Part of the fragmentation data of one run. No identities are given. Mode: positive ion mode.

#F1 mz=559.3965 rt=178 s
514.4107	999
59.0622	488
426.3067	419
409.2832	352
514.2823	217
171.0279	216
479.3984	197
514.3273	191
497.3737	169
479.3705	153
227.0907	123
426.2734	120
541.4586	120
497.3989	119
523.4558	114
461.3991	105
514.3604	86
371.2224	85
247.1303	83
497.4550	80
371.1988	76
514.3007	63

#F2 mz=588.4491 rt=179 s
559.4101	999
559.4698	717
559.1320	133
425.3264	109
514.4250	100
426.3064	79
571.4908	64
559.3066	62
514.2822	60
497.3900	57
542.4070	50
541.4603	42
514.3564	41
299.2572	41

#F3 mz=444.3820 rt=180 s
413.2671	999
284.2948	763
59.0626	519
149.0236	237
444.3805	149
427.3615	125
301.1498	84
276.2678	78
396.2849	52
413.4066	43

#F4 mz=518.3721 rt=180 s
413.2691	999
159.0648	730
284.2951	671
381.3020	470
518.3726	451
441.3141	281
444.3800	248
413.3242	212
409.3598	108
501.3474	78
396.2625	70
301.1350	67
276.2649	64
444.2261	63
483.3665	62
395.3406	60
444.3392	56
413.3607	54
444.4165	53
408.3937	44
149.0233	44
444.3005	42

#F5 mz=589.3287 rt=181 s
589.3288	999
59.0623	755
531.2687	624
301.1403	544
575.4705	108
579.5040	92
579.2927	84
561.4847	56
397.1995	39
548.4440	31
579.4646	31

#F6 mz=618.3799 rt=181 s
610.4310	999
417.3719	880
589.3268	781
151.0743	378
557.3868	290
531.2789	254
482.3782	172
88.1126	134
301.1380	121
618.3750	97
575.4659	78
593.4017	60
441.3714	51

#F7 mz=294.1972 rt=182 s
151.0281	999
150.0254	943
149.0227	650
161.0988	125
281.1628	119
207.0894	86
277.1841	72
203.1053	55
281.1924	53
206.0856	51
123.0345	40

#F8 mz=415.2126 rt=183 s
383.3278	999
412.2945	995
395.2598	610
301.1421	570
275.2581	470
119.0828	206
175.1340	175
324.2390	150
412.4525	148
383.2509	141
412.3978	123
383.3595	109
383.2183	107
412.2133	93
281.1676	93
307.2079	91
151.0220	90
150.0253	85
412.3752	82
289.2024	78
221.1250	77
324.2058	75

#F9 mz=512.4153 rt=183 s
500.3821	999
383.3324	799
512.4137	673
412.2937	638
395.2632	626
483.3468	542
301.1403	356
275.2682	351
175.1328	307
327.1976	288
478.3698	262
500.4317	244
415.2163	244
133.0865	240
383.2912	234
217.1338	199
275.2516	196
483.3782	172
478.4134	171
101.0582	136
59.0630	132
415.1888	127

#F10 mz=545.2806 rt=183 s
532.2747	999
435.1622	325
229.0061	182
512.4164	178
383.3309	175
500.3842	168
532.3794	159
512.3528	155
532.3497	135
263.1324	129
412.2928	120
301.1404	107
133.0643	106
545.2858	95
395.2589	94
483.3494	91
398.2127	89
412.1686	84
478.3954	73
134.0679	72
327.1972	70
500.3623	69

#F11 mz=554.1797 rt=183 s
532.2765	999
545.4129	824
435.1708	645
532.3788	340
500.3780	314
512.4122	282
229.0051	272
371.1002	256
383.3296	214
545.2974	200
355.0698	199
512.3617	170
545.3380	154
301.1454	149
183.0424	149
512.3281	144
415.2756	134
398.2042	131
500.2863	128
379.1055	117
327.1968	110
223.0623	103

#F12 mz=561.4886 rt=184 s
554.2619	999
532.2759	646
435.1732	478
561.4835	476
545.4189	424
512.4248	303
355.0711	227
512.3415	219
371.1012	219
229.0027	181
545.2924	178
554.4280	162
500.3835	156
412.2929	135
383.3336	121
398.1982	116
554.3715	107
412.1794	103
554.4878	102
532.4409	100
545.3660	88
321.2483	83

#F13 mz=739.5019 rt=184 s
739.5007	999
554.2664	406
575.4715	380
557.4622	258
561.4863	234
545.4205	190
532.2733	132
561.4211	98
435.1709	82
561.3913	75
371.1088	65
592.4151	65
521.4391	64
387.3770	57
592.3733	54
500.3844	52
545.4701	52
592.4612	49
592.5044	47
512.3220	46
219.1692	45
279.2231	43

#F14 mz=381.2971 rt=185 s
327.2911	999
345.3010	565
381.2999	234
366.2636	201
253.2542	197
102.1278	71
362.3179	61
279.0973	49

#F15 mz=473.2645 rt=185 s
327.2892	999
345.3013	674
440.2940	439
440.3235	323
473.2612	322
59.0624	281
381.2914	264
381.3081	184
366.2743	172
253.2559	110
381.2231	99
366.1439	75
366.3544	65
362.3211	63
362.3374	62
440.2447	59
349.3135	56
271.2672	54
313.3060	53
405.3828	52
366.2018	43
381.1794	40

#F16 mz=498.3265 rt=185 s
327.2909	999
496.3392	771
498.3268	627
345.3037	520
440.2984	505
473.3582	420
473.2654	342
184.0742	296
381.2892	266
443.4026	265
496.2988	249
496.4272	202
253.2530	172
366.2578	159
283.1809	151
496.4013	147
461.4085	142
473.4073	130
440.3515	126
362.3281	124
423.2590	117
461.3873	116

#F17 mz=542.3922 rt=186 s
498.3412	999
496.3393	996
345.2998	595
327.2893	548
473.2575	390
381.2959	354
440.2886	323
440.3215	290
496.4272	284
498.3092	243
184.0723	240
473.3615	239
366.2682	228
496.2828	195
498.4569	184
405.3631	182
525.4398	170
542.3872	149
443.3997	136
203.1261	129
481.4093	126
461.4002	121

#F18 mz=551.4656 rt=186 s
496.3419	999
327.2888	965
533.4580	907
498.3328	842
542.3588	527
551.4694	465
542.3948	461
498.3752	423
440.3197	382
440.2877	358
473.3531	358
473.2789	351
496.2991	294
542.4203	290
345.2951	271
496.4378	271
498.3114	264
489.4285	255
473.2531	248
381.3051	215
381.2856	205
184.0735	196

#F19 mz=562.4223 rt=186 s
562.4236	999
551.3923	150
533.4587	85
496.3350	72
498.3265	69
184.0728	61
551.4561	50
542.3895	47
327.2932	45
551.4887	42
440.3082	41
551.4341	37
551.3558	30
551.2989	29
345.3019	27
461.4142	26
473.3497	25
104.1058	24
542.3499	24
366.2601	23
496.4467	23
496.4206	22

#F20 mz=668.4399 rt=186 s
562.4257	999
551.3864	115
562.4904	110
533.4537	49
551.4549	43

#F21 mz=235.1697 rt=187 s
235.1672	999
179.1055	269
57.0743	201
218.1111	39
136.0444	31
101.0562	27
123.0420	15

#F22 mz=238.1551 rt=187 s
235.1696	999
84.0799	183
87.0460	167
235.1913	161
196.1392	156
59.0507	147
221.1406	145
155.0844	130
179.1078	122
238.1527	97
235.1294	86
218.1049	82
154.0683	69
221.1613	62
193.1501	58
58.0667	53
221.1231	42

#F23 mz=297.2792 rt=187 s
150.0266	999
149.0226	987
235.1693	449
280.1592	255
206.0862	156
179.1038	107
238.1739	101
221.1365	76
238.1289	65
121.0284	63
87.0407	59
238.1495	54
122.0303	53
59.0507	52
196.1467	50
279.2358	50
149.1313	44
205.0998	43

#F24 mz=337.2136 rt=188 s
59.0620	999
335.1267	256
149.0232	120
150.0270	78
337.2147	69
235.1690	52

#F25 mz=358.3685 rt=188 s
351.3086	999
358.3696	283
335.1246	130
341.0921	60

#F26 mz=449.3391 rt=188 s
367.2816	999
341.2363	452
59.0626	165
449.3448	139
359.2495	127
402.3633	45

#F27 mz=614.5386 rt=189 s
219.1741	999
597.4055	681
317.2675	167
579.4980	140
299.2575	124
281.2477	117
561.4850	56
580.3764	53
614.5367	45
263.2365	44

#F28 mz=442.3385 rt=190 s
301.1404	999
329.2434	977
425.3066	280
442.3414	245
382.2631	130
329.2931	98
341.2347	76
59.0519	70
329.1985	68
325.2184	59
347.2047	57
347.3073	51
347.2224	49
117.0913	46

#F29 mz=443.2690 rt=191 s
341.2363	999
443.2672	581
301.1401	556
329.2427	533
383.2472	336
359.2463	317
327.2205	257
323.2239	189
425.3168	168
345.2301	149
401.2613	83
382.2635	69
309.2092	66
329.2943	61
329.1993	47

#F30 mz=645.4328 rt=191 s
602.3578	999
638.4247	249
301.1398	134
602.4796	58

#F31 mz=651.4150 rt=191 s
602.3575	999
638.4340	242
301.1420	190
645.4916	182
602.4836	94
638.3107	49

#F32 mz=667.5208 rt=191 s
667.5194	999
602.3566	573
607.4937	262
651.4062	182
327.2186	157
341.2365	153
638.4353	141
645.4990	111
301.1413	79
651.5375	77
359.2472	57
345.2292	53
383.2459	46
602.4813	45
323.2245	39
309.2098	33
645.4423	28
367.2807	24

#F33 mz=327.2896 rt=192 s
327.2898	999
149.0225	855
302.1441	849
302.3066	139
57.0720	75
71.0866	47
174.9923	44
271.2688	42
310.2274	35

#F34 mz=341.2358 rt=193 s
327.2909	999
302.1467	499
149.0231	282
327.0806	179
302.3065	141
341.2369	101
310.2175	48
327.1389	44
174.9908	44

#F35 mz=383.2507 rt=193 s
341.2382	999
327.2913	556
359.2495	393
383.2485	337
323.2256	297
302.1494	234
301.1397	145
341.0858	93
341.1023	87
302.3139	73
345.2328	64
366.2662	57
229.1017	52
149.0253	52
302.1796	51
327.0802	48
341.3033	43
115.0762	42

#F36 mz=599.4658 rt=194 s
599.4637	999
574.3869	635
515.3137	291
552.4039	282
220.1776	206
219.1736	172
221.1808	78
413.2663	28
279.1596	28

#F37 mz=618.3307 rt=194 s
618.3329	999
599.4663	974
574.3838	274
220.1776	161
219.1746	158
552.4036	122
515.3135	105
599.3945	68
221.1808	66

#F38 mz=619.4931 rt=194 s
619.4926	999
599.4664	142
339.2502	80
574.3844	36
599.4043	15
552.4043	13
515.3119	12
337.2357	8
220.1792	8
617.5318	7
219.1755	7

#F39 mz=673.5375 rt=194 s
619.4932	999
329.2418	145
673.5370	126
618.3303	123
339.2507	122
619.3355	119
599.4678	56

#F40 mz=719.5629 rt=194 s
619.4915	999
329.2436	275
673.5389	170
618.3323	135
619.3309	114
719.5595	69
339.2511	67
599.4672	49
367.2844	42

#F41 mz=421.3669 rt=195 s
327.2872	999
345.3009	474
253.2523	177
362.3247	107

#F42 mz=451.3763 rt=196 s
451.3749	999
421.3599	988
327.2906	393
345.3004	212
421.2362	69
253.2526	54
421.2712	51
59.0623	44
357.2151	40

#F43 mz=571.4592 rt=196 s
451.3782	999
421.3639	569
327.2910	196
345.2990	115
451.2891	47

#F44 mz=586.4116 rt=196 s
451.3777	999
571.4351	765
421.3609	425
569.3814	275
571.3653	182
119.0843	120
327.2953	107
439.3490	99
513.2798	79
518.4545	64
451.2662	63
345.2968	53
500.4562	48
319.2191	47
569.4802	46
321.2406	46
571.2355	44
279.2300	44
413.2706	41
421.2214	40

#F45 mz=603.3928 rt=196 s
586.4243	999
451.3748	690
571.4374	569
569.3900	390
439.3449	254
421.3608	208
586.5050	154
323.2780	146
166.0203	96
327.2956	90
421.3311	83
345.2961	83
571.3906	77
220.1780	72
385.1913	70
384.1886	59
586.3397	59
571.3082	58
518.4709	56
219.1731	55
571.4857	55
571.3580	53

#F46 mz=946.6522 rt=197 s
603.3582	999
603.5007	433
586.4235	107
451.3746	65
571.4335	61
569.3789	42

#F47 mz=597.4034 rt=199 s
219.1736	999
597.4025	736
540.4269	130
523.4025	87
562.4909	57
580.3734	50

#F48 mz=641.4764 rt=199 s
219.1738	999
597.4087	874
562.4874	66
580.3779	46

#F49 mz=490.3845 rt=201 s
429.2396	999
455.3372	655
490.3904	451
429.3207	319
429.3676	292
313.2726	288
337.2110	259
432.3532	134
100.1128	66
217.1037	46
394.3766	43

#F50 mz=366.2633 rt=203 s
88.1127	999
284.2950	344
149.0232	101
366.2639	60

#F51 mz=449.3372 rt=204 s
413.2679	999
59.0626	493
449.3381	221
391.2863	63
301.1419	55
149.0219	43

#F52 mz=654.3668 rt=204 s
637.3181	999
413.2661	100
581.2713	61
478.3890	47

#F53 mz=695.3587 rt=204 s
637.3174	999
695.3691	415
654.3367	178
581.2660	79

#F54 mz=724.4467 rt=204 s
637.3160	999
695.3686	826
654.3396	167
88.1118	65
580.5408	57
581.2798	54

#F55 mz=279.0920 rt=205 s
149.0230	999
205.0864	172
121.0283	70

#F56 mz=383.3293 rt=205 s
149.0226	999
383.3317	456
335.1258	196
301.1407	152
205.0851	42

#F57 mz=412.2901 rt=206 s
383.3311	999
149.0226	580
301.1398	276
412.2924	136
335.1208	115
395.2627	90
335.1392	84
279.1620	69
175.1318	65
348.2597	48
383.2705	44

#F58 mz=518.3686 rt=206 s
500.3814	999
159.0648	780
383.3374	640
483.3562	461
381.3028	414
440.2996	371
453.3138	290
301.1440	214
417.3809	195
470.3399	191
435.3764	171
405.3775	132
440.3388	131
441.3375	125
412.2626	118
175.1337	115
501.3593	107
500.1907	107
470.4515	97
441.3127	94
383.2566	93
309.2351	84

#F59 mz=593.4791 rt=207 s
381.3003	999
500.3806	888
383.3331	663
586.4103	626
569.3870	593
159.0653	582
518.3698	506
470.3298	410
586.4409	371
440.3226	332
483.3577	315
593.4798	307
586.4675	272
453.3048	266
435.3792	234
417.3735	195
439.3461	183
558.4730	177
405.3686	176
291.2133	163
440.2737	157
395.2695	148

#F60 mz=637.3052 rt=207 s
383.3291	999
586.4246	619
381.3015	473
518.3702	442
569.3684	399
593.4987	393
593.3745	387
593.4667	352
500.3915	289
586.4588	286
440.2962	271
593.4012	233
470.3719	219
569.4048	215
500.3661	214
439.3479	212
441.3209	186
395.2616	184
586.3773	183
540.4712	176
470.3300	174
279.2396	155

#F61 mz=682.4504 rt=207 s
637.3133	999
586.4140	418
593.4811	410
637.3666	345
569.3961	258
381.2977	228
593.3567	189
637.4293	183
581.2388	167
383.3328	148
483.3606	129
440.3105	123
353.1971	122
637.4775	121
518.4077	114
637.5392	113
500.3636	104
586.4711	95
59.0618	92
581.2685	89
593.3918	85
440.2843	85

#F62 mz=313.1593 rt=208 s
149.0211	999
91.0541	310
205.0833	103

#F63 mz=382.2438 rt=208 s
149.0226	999
313.1465	183
59.0500	120
205.0867	118
115.0726	106
313.2161	90
87.0457	74
173.1187	61
97.0632	57
203.1296	51
159.1253	41

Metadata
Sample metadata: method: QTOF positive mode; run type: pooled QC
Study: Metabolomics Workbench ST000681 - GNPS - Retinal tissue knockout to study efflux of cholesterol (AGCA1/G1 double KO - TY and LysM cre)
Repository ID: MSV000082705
